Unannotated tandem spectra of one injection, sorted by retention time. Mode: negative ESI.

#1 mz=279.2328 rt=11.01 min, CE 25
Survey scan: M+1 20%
mzs = [85.1159,279.2327]
intensities = [15,999]

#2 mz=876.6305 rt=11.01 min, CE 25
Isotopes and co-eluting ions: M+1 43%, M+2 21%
mzs = [152.9947,281.2491,283.2639,303.2332,327.2324,399.3909,419.2544,462.2986,744.5505,876.6219]
intensities = [13,164,50,14,35,14,13,16,76,999]

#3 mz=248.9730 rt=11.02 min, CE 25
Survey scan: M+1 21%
mzs = [112.9847,248.9729]
intensities = [22,999]

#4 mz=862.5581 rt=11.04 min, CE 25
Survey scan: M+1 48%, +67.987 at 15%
mzs = [140.0101,283.2638,301.2070,301.2441,303.2336,311.2945,331.2642,480.3084,794.5703,802.6431,862.5552]
intensities = [34,377,42,39,175,60,999,88,760,101,72]

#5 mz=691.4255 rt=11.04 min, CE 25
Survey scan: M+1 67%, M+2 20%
mzs = [99.9247,100.9327,115.9197,116.9277,154.9434,279.2338,355.1581,379.1588,411.1851,435.1840,645.5293,691.4243]
intensities = [77,33,438,95,44,40,999,175,49,33,35,239]

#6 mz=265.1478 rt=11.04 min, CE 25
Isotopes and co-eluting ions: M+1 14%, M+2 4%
mzs = [96.9590,265.1477]
intensities = [60,999]

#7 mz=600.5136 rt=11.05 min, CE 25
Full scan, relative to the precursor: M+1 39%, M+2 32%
mzs = [76.0586,109.0079,477.4238,492.0927,600.5181]
intensities = [525,540,562,607,999]

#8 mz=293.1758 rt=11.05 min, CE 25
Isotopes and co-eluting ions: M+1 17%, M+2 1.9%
mzs = [193.1590,220.1464,221.1542,236.1050,249.1858,293.1776]
intensities = [110,178,733,999,67,618]

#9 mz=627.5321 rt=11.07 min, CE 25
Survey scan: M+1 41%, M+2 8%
mzs = [97.0639,109.0095,256.2670,301.2058,301.2394]
intensities = [462,491,505,999,685]

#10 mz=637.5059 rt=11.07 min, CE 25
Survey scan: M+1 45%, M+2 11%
mzs = [136.9472,153.0513,301.2227,335.3152,346.1003,500.8467,505.3175,512.1781,591.5529]
intensities = [33,37,121,76,38,40,43,40,999]

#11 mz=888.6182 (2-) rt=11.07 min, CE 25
mzs = [152.9949,279.2328,280.2359,415.2259,416.2263,461.2489,461.7501,592.3642,592.8657,905.4958,906.4965]
intensities = [301,999,190,151,34,49,37,127,148,64,47]

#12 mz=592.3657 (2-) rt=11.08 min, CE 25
mzs = [152.9948,279.2328,280.2362,415.2258,592.3646,905.4919]
intensities = [294,999,98,135,31,42]

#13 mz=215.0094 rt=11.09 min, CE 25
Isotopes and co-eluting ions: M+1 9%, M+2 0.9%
mzs = [214.9612,214.9702,215.0093,215.0481,215.0586,215.1275]
intensities = [6,5,999,6,8,8]

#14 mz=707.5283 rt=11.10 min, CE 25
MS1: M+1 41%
mzs = [117.0353,144.9247,234.7618,279.2327,281.2484,301.2077,399.2945,572.2043,661.4531,661.6002]
intensities = [89,37,40,999,760,90,59,55,47,67]

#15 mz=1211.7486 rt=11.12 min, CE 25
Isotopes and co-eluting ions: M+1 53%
mzs = [78.9578,152.9950,279.2328,280.2363,305.2482,415.2252,433.2362,459.2549,592.3605,592.8657,695.4684,721.4782,905.4974,1211.7488]
intensities = [128,724,999,186,111,205,172,74,57,79,48,111,37,308]

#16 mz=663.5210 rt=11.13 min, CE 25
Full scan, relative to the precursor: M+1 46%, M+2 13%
mzs = [213.8776,265.7248,301.2046,301.2361,429.9388,576.2095]
intensities = [654,614,729,999,668,752]

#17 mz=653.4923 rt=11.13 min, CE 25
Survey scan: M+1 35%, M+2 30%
mzs = [77.0158,87.0074,88.0027,294.0276,301.2200,635.5443]
intensities = [244,734,999,264,302,362]

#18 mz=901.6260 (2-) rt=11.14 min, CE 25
mzs = [152.9950,279.2328,280.2361,415.2257,416.2303,461.2499,592.3652,592.8668,905.4947,906.5024]
intensities = [308,999,182,143,31,37,143,148,59,36]

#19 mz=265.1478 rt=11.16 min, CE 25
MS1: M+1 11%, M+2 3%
mzs = [96.9590,265.1477]
intensities = [60,999]

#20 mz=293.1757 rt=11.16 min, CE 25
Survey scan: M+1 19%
mzs = [193.1592,220.1464,221.1543,236.1050,249.1861,293.1776]
intensities = [121,168,749,999,61,577]

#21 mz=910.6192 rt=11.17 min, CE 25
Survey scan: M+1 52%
mzs = [122.0003,168.0710,279.2310,281.2470,301.2093,331.2640,363.3268,403.2623,446.3060,464.3145,778.5755,820.5849,850.6320,910.6193]
intensities = [43,41,74,49,116,999,70,111,64,73,546,46,57,645]

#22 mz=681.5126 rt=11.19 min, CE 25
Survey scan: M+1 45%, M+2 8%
mzs = [86.9725,174.0257,190.0831,255.2326,279.2328,301.2238,310.0854,356.8057,374.3412,431.3261,614.3977]
intensities = [162,147,131,440,999,552,143,147,152,187,142]

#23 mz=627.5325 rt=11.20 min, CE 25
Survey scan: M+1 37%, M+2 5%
mzs = [89.9828,219.2242,301.2092,425.9807,434.1258,529.7258,627.5251]
intensities = [218,340,999,224,200,229,625]

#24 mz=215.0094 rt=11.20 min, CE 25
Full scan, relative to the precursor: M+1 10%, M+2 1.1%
mzs = [215.0093,215.0588,215.1275]
intensities = [999,8,10]

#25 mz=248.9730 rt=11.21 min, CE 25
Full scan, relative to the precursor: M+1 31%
mzs = [112.9847,154.9732,248.9730]
intensities = [37,9,999]

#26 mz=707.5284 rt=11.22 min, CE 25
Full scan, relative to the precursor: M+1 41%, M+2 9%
mzs = [100.7692,101.3298,188.7595,279.2328,281.2491,301.2323,390.5087]
intensities = [76,74,76,999,743,146,75]

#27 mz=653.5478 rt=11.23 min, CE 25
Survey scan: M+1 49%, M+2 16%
mzs = [87.1650,94.5842,98.2748,205.6911,301.2403,380.0951,653.5555]
intensities = [300,302,309,303,519,327,999]

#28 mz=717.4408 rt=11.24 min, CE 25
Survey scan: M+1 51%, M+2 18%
mzs = [99.9249,100.9323,115.9197,116.9276,154.9436,279.2325,281.2489,301.2060,301.2399,379.1579,381.1740,435.1860,437.2002,717.4359]
intensities = [113,36,457,89,33,49,60,31,30,463,999,33,53,262]

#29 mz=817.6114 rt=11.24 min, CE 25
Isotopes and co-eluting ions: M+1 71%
mzs = [168.0424,757.6232]
intensities = [78,999]

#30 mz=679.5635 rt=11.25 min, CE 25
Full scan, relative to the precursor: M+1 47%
mzs = [112.9842,164.8006,301.2221,427.1121]
intensities = [767,269,999,320]

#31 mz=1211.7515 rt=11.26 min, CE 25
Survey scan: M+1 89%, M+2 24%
mzs = [78.9579,96.9694,152.9950,171.0059,279.2328,301.2354,305.2480,415.2246,433.2365,441.2428,459.2519,695.4642,721.4802,1211.7479]
intensities = [255,35,999,43,553,65,140,248,282,66,104,79,175,554]

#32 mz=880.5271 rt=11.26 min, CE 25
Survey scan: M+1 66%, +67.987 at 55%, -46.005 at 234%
mzs = [112.9843,281.2124,281.2484,283.2645,301.2230,303.2323,304.2374,309.2815,329.2466,407.3966,500.8864,744.5567,812.5405,820.5823]
intensities = [45,42,966,377,94,119,50,40,81,34,36,999,155,139]

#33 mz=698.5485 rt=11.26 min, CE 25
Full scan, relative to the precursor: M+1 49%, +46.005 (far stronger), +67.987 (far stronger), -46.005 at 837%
mzs = [80.9158,279.2328,698.5522]
intensities = [83,999,152]

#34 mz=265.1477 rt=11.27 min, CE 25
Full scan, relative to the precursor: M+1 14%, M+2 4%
mzs = [96.9590,265.1476]
intensities = [64,999]

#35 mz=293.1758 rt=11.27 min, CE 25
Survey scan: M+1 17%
mzs = [193.1591,220.1465,221.1541,236.1049,249.1846,293.1776]
intensities = [120,159,632,999,65,635]

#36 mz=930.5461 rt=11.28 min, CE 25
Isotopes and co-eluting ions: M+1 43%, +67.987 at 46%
mzs = [112.9844,259.2419,301.2075,303.2325,311.2966,508.3398,794.5712,862.5604]
intensities = [91,59,58,999,329,89,965,141]

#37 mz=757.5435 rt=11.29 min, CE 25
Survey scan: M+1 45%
mzs = [110.9513,117.9528,139.0067,168.0694,204.9870,234.1222,236.2180,279.2347,281.2491,372.0404,455.4597]
intensities = [480,375,362,374,334,417,399,682,999,393,422]

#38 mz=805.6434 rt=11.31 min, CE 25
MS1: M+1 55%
mzs = [168.0412,255.2307,256.2367,281.2490,282.2523,359.2941,360.2993,745.6281]
intensities = [96,58,36,169,116,63,69,999]

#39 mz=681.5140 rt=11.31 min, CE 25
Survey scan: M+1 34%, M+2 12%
mzs = [108.9466,124.8960,144.9102,255.2333,271.0465,279.2338,361.7980,519.4144]
intensities = [556,537,765,590,676,999,608,692]

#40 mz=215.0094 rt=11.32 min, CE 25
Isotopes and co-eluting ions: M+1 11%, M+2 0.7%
mzs = [214.9601,215.0093,215.0479,215.0586,215.0722,215.1277]
intensities = [9,999,6,5,6,10]

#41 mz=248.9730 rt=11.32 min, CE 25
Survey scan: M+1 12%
mzs = [112.9843,248.9729]
intensities = [12,999]

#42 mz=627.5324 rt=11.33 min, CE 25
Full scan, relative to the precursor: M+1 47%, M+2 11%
mzs = [105.8470,111.9867,133.0431,247.2415,469.5295,502.3413,544.7733]
intensities = [865,883,834,981,906,924,999]

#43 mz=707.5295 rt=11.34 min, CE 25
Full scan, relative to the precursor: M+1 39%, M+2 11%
mzs = [128.9627,173.2102,279.2332,281.2502,283.2635,289.9571,301.2327,305.2514,354.0729]
intensities = [155,146,999,827,170,169,265,212,175]

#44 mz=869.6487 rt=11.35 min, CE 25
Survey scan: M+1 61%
mzs = [110.9516,112.9849,278.2627,301.2334,331.2631,332.2681,410.8519,623.7761,647.1150,809.6342,850.9630]
intensities = [218,425,179,725,607,689,182,184,168,999,209]

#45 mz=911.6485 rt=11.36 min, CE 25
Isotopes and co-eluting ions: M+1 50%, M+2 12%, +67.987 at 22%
mzs = [112.9846,783.6406]
intensities = [999,258]

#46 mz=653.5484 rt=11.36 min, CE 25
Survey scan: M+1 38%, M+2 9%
mzs = [110.5061,237.8307,259.0990]
intensities = [806,854,999]

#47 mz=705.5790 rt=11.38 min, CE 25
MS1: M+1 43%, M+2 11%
mzs = [112.9846,144.9124,284.0318,301.2023,301.2339,372.4205]
intensities = [999,187,199,253,247,175]

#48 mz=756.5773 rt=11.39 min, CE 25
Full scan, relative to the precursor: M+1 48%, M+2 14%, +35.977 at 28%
mzs = [112.9846,279.2327,297.2821,301.2195,756.5664]
intensities = [999,91,44,83,36]

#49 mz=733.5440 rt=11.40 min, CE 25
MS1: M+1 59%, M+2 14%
mzs = [86.9758,89.0231,110.9454,115.0198,281.2484,301.2093,305.2476,392.0039]
intensities = [233,312,263,216,999,514,506,225]

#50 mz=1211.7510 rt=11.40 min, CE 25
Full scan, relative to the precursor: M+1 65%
mzs = [78.9579,134.0067,152.9949,171.0056,279.2330,281.2454,301.2200,305.2477,415.2238,433.2377,459.2500,721.4817,1211.7515]
intensities = [204,39,999,54,394,36,104,119,203,300,114,155,561]

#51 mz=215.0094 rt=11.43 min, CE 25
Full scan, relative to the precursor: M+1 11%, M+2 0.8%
mzs = [214.9607,214.9702,215.0093,215.0482,215.0585,215.1279]
intensities = [8,5,999,5,7,9]

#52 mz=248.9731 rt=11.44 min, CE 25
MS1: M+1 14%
mzs = [112.9845,248.9729]
intensities = [19,999]

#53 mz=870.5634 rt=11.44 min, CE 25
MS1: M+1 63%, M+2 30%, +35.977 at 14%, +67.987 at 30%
mzs = [96.9590,112.9844,229.1949,283.2433,301.2331,327.2328,327.2773,474.3365,492.3448,802.5765,810.6542]
intensities = [45,119,49,336,54,999,40,73,309,873,243]

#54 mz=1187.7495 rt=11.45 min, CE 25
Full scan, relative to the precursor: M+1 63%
mzs = [78.9579,152.9949,171.0058,279.2328,280.2354,281.2483,415.2256,417.2383,433.2360,434.2393,435.2511,695.4664,697.4800,1187.7494]
intensities = [196,999,60,487,42,124,214,33,293,40,157,132,150,574]

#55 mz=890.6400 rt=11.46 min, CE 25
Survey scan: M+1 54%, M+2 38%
mzs = [98.9590,301.2329,409.9037,800.5515,890.6403]
intensities = [36,9,5,6,999]

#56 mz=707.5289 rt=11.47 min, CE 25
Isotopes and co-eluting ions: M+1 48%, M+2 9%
mzs = [263.8623,279.2329,281.2482,301.2000,301.2354,614.6807]
intensities = [326,752,544,479,999,363]

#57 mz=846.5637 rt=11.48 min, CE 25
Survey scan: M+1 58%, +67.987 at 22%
mzs = [281.2484,283.2644,295.2638,297.2798,331.2641,446.3043,464.3141,522.3558,778.5759,786.6035]
intensities = [357,32,109,122,999,49,114,31,595,350]

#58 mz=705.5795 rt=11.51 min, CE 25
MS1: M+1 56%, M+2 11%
mzs = [97.1207,99.8539,112.9833,115.0049,115.9197,194.2052,250.0272,251.8184,292.7602,301.2218,367.1584,471.3362,522.7496]
intensities = [363,338,458,434,504,350,393,349,414,999,543,353,384]

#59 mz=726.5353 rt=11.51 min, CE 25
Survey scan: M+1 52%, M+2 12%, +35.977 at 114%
mzs = [100.9322,115.9197,158.9747,225.7526,230.1143,279.2329]
intensities = [80,999,816,31,41,111]

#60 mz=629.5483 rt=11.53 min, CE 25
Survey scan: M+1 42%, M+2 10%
mzs = [101.1409,148.9121,184.2098,244.8304,301.2046,301.2383]
intensities = [466,457,473,536,667,999]

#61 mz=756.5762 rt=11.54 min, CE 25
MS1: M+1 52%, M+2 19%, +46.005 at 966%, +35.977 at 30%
mzs = [112.9846,197.2476,279.2321,281.2505,283.2647,301.2109,335.2847,756.5827]
intensities = [999,46,112,41,50,120,46,50]

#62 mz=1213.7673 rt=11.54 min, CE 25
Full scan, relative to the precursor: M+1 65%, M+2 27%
mzs = [78.9578,152.9949,171.0058,279.2327,280.2377,307.2648,415.2264,418.8180,433.2361,461.2678,695.4673,723.4958,938.2188,1213.7644]
intensities = [178,999,49,469,43,112,170,37,205,122,101,90,35,460]

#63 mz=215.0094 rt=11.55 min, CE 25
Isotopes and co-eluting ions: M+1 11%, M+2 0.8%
mzs = [214.9603,214.9701,215.0092,215.0480,215.0578,215.1279]
intensities = [8,5,999,6,6,10]

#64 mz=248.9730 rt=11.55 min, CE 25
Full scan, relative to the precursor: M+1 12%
mzs = [112.9847,154.9727,248.9729]
intensities = [26,7,999]

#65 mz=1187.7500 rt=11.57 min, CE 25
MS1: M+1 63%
mzs = [78.9578,152.9949,171.0055,279.2328,280.2360,281.2483,415.2254,417.2412,433.2358,435.2508,695.4652,697.4808,1187.7495]
intensities = [203,999,46,470,40,155,228,36,343,135,95,188,603]

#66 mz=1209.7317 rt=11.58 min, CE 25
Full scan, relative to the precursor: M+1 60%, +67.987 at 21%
mzs = [78.9580,152.9949,279.2322,281.2479,301.2133,415.2266,591.2099,593.2245,771.5242,853.4400,855.4567,907.5203,947.4938,1209.7319]
intensities = [44,320,203,88,70,66,113,52,22,56,97,22,23,999]

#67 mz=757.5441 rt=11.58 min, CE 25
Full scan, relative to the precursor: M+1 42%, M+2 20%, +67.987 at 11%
mzs = [78.9578,110.9530,112.9849,168.0426,199.1061,206.8116,250.9932,283.2670,323.6671,327.2339,567.7171,709.0028]
intensities = [362,303,966,999,283,276,254,637,243,976,317,278]

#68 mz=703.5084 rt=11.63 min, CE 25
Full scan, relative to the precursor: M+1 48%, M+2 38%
mzs = [80.9287,234.7458,255.2300,301.1976,301.2314]
intensities = [460,453,515,558,999]

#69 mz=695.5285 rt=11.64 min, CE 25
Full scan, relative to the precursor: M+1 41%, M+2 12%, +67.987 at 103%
mzs = [84.0082,251.8572,255.2335,269.2487,279.2333,301.2227,329.2444,343.4139,561.6876,610.5840]
intensities = [466,282,311,496,901,999,253,261,307,482]

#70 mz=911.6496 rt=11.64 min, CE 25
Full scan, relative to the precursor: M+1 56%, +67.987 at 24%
mzs = [104.0084,112.9844,118.1343,157.1502,203.9949,303.2317,333.8103,357.1024,611.9544,684.4582,782.2625,783.6400,830.8156,851.6355]
intensities = [55,999,58,57,64,68,57,60,56,62,61,178,75,90]

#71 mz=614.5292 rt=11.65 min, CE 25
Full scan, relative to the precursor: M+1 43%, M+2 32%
mzs = [110.9608,148.1523,186.0445,214.1670,231.9458,301.2278]
intensities = [586,395,372,385,370,999]

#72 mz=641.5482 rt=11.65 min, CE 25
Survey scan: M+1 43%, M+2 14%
mzs = [144.9223,301.2040,301.2428,356.4298]
intensities = [510,999,924,449]

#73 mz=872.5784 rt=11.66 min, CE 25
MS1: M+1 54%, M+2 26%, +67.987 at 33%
mzs = [112.9842,221.1544,279.2336,283.2425,293.1760,301.2040,301.2355,307.2662,325.3125,327.2330,476.3524,494.3611,804.5903,812.6223]
intensities = [177,53,225,342,61,49,53,78,54,954,86,252,999,218]

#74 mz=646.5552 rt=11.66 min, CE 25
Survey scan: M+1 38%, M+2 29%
mzs = [213.7587,253.1009,301.2023,301.2361]
intensities = [457,475,479,999]

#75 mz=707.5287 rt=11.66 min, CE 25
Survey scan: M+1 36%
mzs = [100.8567,126.9040,297.7152,499.9954,661.6051]
intensities = [355,999,363,458,575]

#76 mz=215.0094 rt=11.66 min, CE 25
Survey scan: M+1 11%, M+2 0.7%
mzs = [214.9606,215.0092,215.0482,215.0581,215.1275]
intensities = [6,999,6,8,11]

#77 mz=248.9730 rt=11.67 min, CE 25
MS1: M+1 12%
mzs = [112.9846,154.9729,248.9729]
intensities = [38,9,999]

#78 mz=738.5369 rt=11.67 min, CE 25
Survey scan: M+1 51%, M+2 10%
mzs = [100.9322,115.9197,158.9745,255.2327,301.2291,303.2324,452.2782]
intensities = [72,999,825,179,95,404,40]

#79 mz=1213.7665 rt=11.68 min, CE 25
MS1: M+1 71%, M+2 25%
mzs = [78.9579,152.9950,171.0050,279.2327,281.2469,301.2191,307.2652,415.2259,433.2358,461.2667,695.4703,723.4954,859.4927,1213.7650]
intensities = [180,999,45,473,35,38,140,245,260,126,103,170,37,583]

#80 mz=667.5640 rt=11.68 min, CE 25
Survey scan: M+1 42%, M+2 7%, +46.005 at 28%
mzs = [87.0074,110.9501,301.2167,301.2518]
intensities = [603,235,999,267]

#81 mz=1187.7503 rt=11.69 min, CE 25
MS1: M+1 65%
mzs = [78.9579,152.9949,171.0058,279.2328,281.2484,415.2256,417.2420,433.2357,434.2402,435.2509,695.4664,697.4808,1187.7496]
intensities = [216,999,45,484,189,221,50,413,32,112,79,221,568]

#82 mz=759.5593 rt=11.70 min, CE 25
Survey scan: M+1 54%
mzs = [269.2501,270.2528,281.2482,282.2524,283.2645,284.2679,295.2647,296.2674,298.2840,301.2228,309.2799,310.2837,331.2645,356.0005]
intensities = [293,106,853,269,320,275,999,657,142,278,531,517,279,121]

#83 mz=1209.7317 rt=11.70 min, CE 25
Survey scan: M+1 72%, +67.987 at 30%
mzs = [78.9578,152.9949,279.2326,281.2473,301.2374,310.9689,415.2249,591.2113,593.2266,853.4388,855.4511,929.5006,947.5018,1209.7323]
intensities = [36,338,205,86,34,20,92,115,46,37,116,28,24,999]

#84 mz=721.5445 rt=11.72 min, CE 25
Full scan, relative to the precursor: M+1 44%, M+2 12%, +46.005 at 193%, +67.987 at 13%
mzs = [96.0129,198.0332,279.2328,301.1990,301.2314,357.0571,563.7141,684.8054]
intensities = [431,426,823,516,999,441,449,440]

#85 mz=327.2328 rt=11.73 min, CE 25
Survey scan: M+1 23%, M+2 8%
mzs = [75.0078,229.1970,283.2430,297.2031,301.2198,327.2300]
intensities = [219,191,554,128,315,999]

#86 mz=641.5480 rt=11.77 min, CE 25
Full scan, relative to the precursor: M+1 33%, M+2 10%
mzs = [149.9371,197.2249,276.2099,301.2043]
intensities = [491,526,470,999]

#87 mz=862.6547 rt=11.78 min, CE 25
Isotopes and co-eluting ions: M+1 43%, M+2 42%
mzs = [89.0235,94.0137,101.0236,117.0865,240.7371,301.2042,301.2384,303.2323,527.9075,778.5804,802.6427,804.5925,826.6778,862.6628]
intensities = [199,126,153,141,130,229,268,798,137,312,409,192,506,999]

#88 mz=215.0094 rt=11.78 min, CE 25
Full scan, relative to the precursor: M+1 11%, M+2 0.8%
mzs = [214.9608,214.9704,215.0092,215.0483,215.0584,215.1281]
intensities = [6,5,999,5,9,11]

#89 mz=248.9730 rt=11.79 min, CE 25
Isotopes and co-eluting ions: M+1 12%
mzs = [112.9845,154.9727,248.9728]
intensities = [28,5,999]

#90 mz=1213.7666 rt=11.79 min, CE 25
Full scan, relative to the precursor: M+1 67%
mzs = [78.9578,152.9949,171.0061,279.2332,281.2495,301.2314,305.2479,307.2651,415.2262,433.2366,461.2690,695.4631,723.5017,1213.7659]
intensities = [205,999,57,465,34,68,31,166,230,368,81,45,178,584]

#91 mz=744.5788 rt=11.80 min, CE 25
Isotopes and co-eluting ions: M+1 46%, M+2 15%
mzs = [112.9845,279.2327,280.2361,281.2480,283.2641,301.2175]
intensities = [999,34,57,265,84,65]

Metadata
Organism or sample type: Mus musculus
Mass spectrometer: Thermo Q Exactive Plus Orbitrap
Preparation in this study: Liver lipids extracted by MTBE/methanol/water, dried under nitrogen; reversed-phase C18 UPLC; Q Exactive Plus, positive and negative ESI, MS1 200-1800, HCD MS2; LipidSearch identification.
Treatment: 24 h fasting, no NAC
Material: liver
Method: negative mode, reversed phase C18
Genotype: wild type
Sample: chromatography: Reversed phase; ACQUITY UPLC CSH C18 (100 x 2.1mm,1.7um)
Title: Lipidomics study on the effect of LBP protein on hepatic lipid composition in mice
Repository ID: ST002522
